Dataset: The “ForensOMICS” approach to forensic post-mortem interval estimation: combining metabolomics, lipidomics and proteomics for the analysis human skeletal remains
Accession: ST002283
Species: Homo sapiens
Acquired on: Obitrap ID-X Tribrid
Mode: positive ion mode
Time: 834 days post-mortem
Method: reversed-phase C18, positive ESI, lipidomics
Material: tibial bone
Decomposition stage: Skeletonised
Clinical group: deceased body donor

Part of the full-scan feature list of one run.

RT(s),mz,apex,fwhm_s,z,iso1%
390,568.401,5.7e5,7,-,-
390,519.043,5.1e5,7,-,-
390,554.463,4.8e5,6,-,-
390,366.317,4.3e5,5,-,-
390,436.400,4.2e5,3,-,-
390,666.467,4.1e5,2,-,-
390,945.651,3.9e5,4,1,67
390,902.628,3.9e5,8,-,-
390,563.738,3.8e5,21,-,-
390,660.516,3.7e5,3,-,-
390,480.427,3.4e5,15,-,-
390,524.452,3.3e5,3,-,-
390,524.416,3.3e5,3,-,-
390,685.566,3.2e5,3,-,-
390,392.374,3.2e5,3,-,-
390,700.557,3.2e5,13,-,-
390,1170.856,2.8e5,9,-,-
390,487.377,2.8e5,3,-,-
390,777.576,2.7e5,7,-,-
390,783.564,2.5e5,9,-,-
390,909.622,2.5e5,11,-,-
390,568.442,2.4e5,12,-,-
390,477.394,2.3e5,2,-,-
390,656.789,2.3e5,6,-,-
390,651.987,2.3e5,7,-,-
390,465.395,2.3e5,5,-,-
390,578.079,8.0e5,15,3,74
390,887.610,5.6e5,4,2,74
390,834.703,5.3e5,5,1,49
390,636.446,4.5e5,6,3,146
390,865.596,4.4e5,6,-,-
390,583.076,4.1e5,14,-,-
390,585.442,4.0e5,7,-,-
390,470.351,3.9e5,5,-,-
390,863.730,3.7e5,5,1,62
390,448.338,3.4e5,18,2,42
390,739.538,2.5e5,7,-,-
390,758.569,2.4e5,6,-,-
391,642.475,4.3e5,6,-,-
391,901.722,3.6e5,5,-,-
